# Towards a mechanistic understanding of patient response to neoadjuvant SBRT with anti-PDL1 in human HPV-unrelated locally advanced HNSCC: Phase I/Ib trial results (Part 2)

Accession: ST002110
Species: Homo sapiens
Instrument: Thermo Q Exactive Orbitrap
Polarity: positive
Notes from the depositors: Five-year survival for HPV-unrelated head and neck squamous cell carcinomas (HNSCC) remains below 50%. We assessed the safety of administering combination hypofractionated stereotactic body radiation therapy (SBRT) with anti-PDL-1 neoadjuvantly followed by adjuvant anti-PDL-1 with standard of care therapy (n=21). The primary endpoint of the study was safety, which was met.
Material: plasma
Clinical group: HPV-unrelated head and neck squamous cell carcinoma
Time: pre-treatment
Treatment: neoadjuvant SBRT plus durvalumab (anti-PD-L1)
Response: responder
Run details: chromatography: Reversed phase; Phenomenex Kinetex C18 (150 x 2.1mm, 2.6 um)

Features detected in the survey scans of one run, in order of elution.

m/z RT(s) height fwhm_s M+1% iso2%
148.977 84 7.0e4 28 - -
149.940 84 4.8e4 29 - -
118.967 84 3.9e4 48 - -
211.136 84 3.5e4 23 - -
197.992 84 3.0e4 29 - -
153.948 84 2.9e4 15 - -
149.081 84 2.4e4 11 - -
391.985 84 2.1e4 7 - -
83.536 84 2.0e4 8 - -
379.990 84 1.7e4 3 - -
141.979 85 5.6e4 21 - -
138.480 85 3.1e4 8 - -
235.169 85 2.5e4 28 - -
162.002 85 2.1e4 5 - -
111.044 85 2.0e4 8 - -
181.993 85 3.3e4 11 - -
85.028 86 2.5e4 18 - -
115.095 86 2.1e4 3 - -
88.503 86 3.5e4 38 - -
211.131 86 2.3e4 2 - -
125.060 86 1.9e4 6 - -
196.045 87 2.7e4 15 - -
130.966 88 1.0e5 38 - -
173.081 88 2.5e4 6 - -
135.080 88 1.9e4 5 - -
161.969 88 9.0e4 51 - -
391.283 88 6.5e4 58 - -
149.060 88 5.7e4 29 - -
140.983 88 5.3e4 22 - -
194.096 88 4.7e4 31 - -
160.133 88 4.2e4 14 - -
139.087 88 2.8e4 17 - -
220.051 88 2.5e4 27 - -
201.972 88 2.3e4 14 - -
84.960 88 2.2e4 17 - -
250.147 88 2.1e4 5 - -
241.216 88 2.0e4 7 - -
180.034 89 3.1e4 14 - -
224.039 89 2.5e4 13 - -
125.038 89 2.3e4 10 - -
